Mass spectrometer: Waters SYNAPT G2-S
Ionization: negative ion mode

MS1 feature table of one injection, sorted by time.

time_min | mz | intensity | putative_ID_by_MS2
2.18 | 381.081 | 2.4e3 |
2.18 | 149.061 | 2.4e3 |
2.18 | 405.174 | 2.3e3 |
2.18 | 333.119 | 2.2e3 |
2.18 | 167.071 | 2.2e3 |
2.18 | 125.061 | 2.1e3 |
2.18 | 137.061 | 2.0e3 |
2.18 | 143.071 | 1.9e3 |
2.18 | 119.051 | 1.7e3 |
2.27 | 369.082 | 7.9e4 |
2.27 | 239.997 | 1.5e4 |
2.27 | 151.040 | 1.2e4 |
2.27 | 160.040 | 1.1e4 |
2.27 | 259.118 | 7.3e3 |
2.27 | 357.117 | 6.4e3 |
2.27 | 272.023 | 4.6e3 |
2.27 | 445.206 | 3.4e3 |
2.27 | 294.101 | 2.9e3 |
2.27 | 439.123 | 2.6e3 |
2.27 | 429.137 | 2.1e3 |
2.27 | 257.103 | 2.0e3 |
2.27 | 213.077 | 1.9e3 |
2.32 | 203.002 | 3.9e5 | C7H7O5S-
2.32 | 218.997 | 1.1e5 | C7H7O6S-
2.32 | 371.097 | 8.4e4 |
2.32 | 245.012 | 7.1e4 |
2.32 | 275.023 | 6.4e4 |
2.32 | 159.066 | 3.8e4 |
2.32 | 123.045 | 2.4e4 |
2.32 | 359.133 | 1.7e4 |
2.32 | 270.991 | 1.7e4 |
2.32 | 415.159 | 1.5e4 |
2.32 | 161.024 | 1.4e4 |
2.32 | 377.144 | 1.4e4 |
2.32 | 393.079 | 1.4e4 |
2.32 | 240.980 | 1.4e4 |
2.32 | 181.050 | 1.1e4 |
2.32 | 327.071 | 1.0e4 |
2.32 | 237.076 | 7.9e3 |
2.32 | 401.107 | 6.4e3 |
2.32 | 345.154 | 6.1e3 |
2.32 | 297.005 | 6.0e3 |
2.32 | 399.127 | 5.3e3 |
2.32 | 443.191 | 4.3e3 |
2.32 | 135.045 | 4.3e3 |
2.32 | 383.097 | 2.5e3 |
2.32 | 355.101 | 2.4e3 |
2.32 | 315.017 | 2.4e3 |
2.32 | 320.116 | 2.2e3 |
2.41 | 212.002 | 2.2e6 |
2.41 | 178.051 | 9.7e5 | C9H8NO3-
2.41 | 145.062 | 8.7e5 |
2.41 | 134.061 | 2.0e5 |
2.41 | 338.087 | 7.8e4 |
2.41 | 289.038 | 3.6e4 |
2.41 | 399.164 | 2.3e4 |
2.41 | 128.035 | 1.7e4 |
2.41 | 215.001 | 8.3e3 |
2.41 | 383.044 | 4.7e3 |
2.41 | 210.077 | 4.0e3 |
2.41 | 248.096 | 3.7e3 |
2.41 | 306.101 | 3.7e3 |
2.41 | 241.107 | 3.1e3 |
2.41 | 165.055 | 2.9e3 |
2.47 | 241.119 | 4.6e5 | C11H17N2O4-
2.47 | 287.022 | 9.0e4 |
2.47 | 263.023 | 2.3e4 |
2.47 | 171.066 | 1.6e4 |
2.47 | 373.112 | 1.5e4 |
2.47 | 401.180 | 1.2e4 |
2.47 | 207.066 | 6.2e3 |
2.47 | 335.133 | 5.1e3 |
2.47 | 195.066 | 4.8e3 |
2.47 | 525.122 | 4.8e3 |
2.47 | 401.143 | 4.5e3 |
2.47 | 395.096 | 4.3e3 |
2.47 | 167.035 | 2.6e3 |
2.47 | 197.129 | 2.6e3 |
2.47 | 347.133 | 2.1e3 |
2.47 | 369.116 | 1.9e3 |
2.47 | 299.022 | 1.8e3 |
2.53 | 230.012 | 4.5e5 |
2.53 | 150.056 | 5.0e4 |
2.53 | 242.012 | 3.7e4 |
2.53 | 367.102 | 3.3e4 |
2.53 | 261.043 | 1.7e4 |
2.53 | 371.133 | 1.5e4 |
2.53 | 415.031 | 1.0e4 |
2.53 | 107.050 | 9.0e3 |
2.53 | 331.048 | 6.6e3 |
2.53 | 419.190 | 3.2e3 |
2.53 | 206.082 | 2.6e3 |
2.53 | 181.087 | 2.4e3 |
2.53 | 425.107 | 2.0e3 |
2.53 | 419.154 | 1.8e3 |
2.53 | 471.184 | 1.6e3 |
2.61 | 259.028 | 3.7e4 |
2.61 | 257.012 | 2.2e4 |
2.61 | 177.056 | 8.4e3 |
2.61 | 226.017 | 7.2e3 |
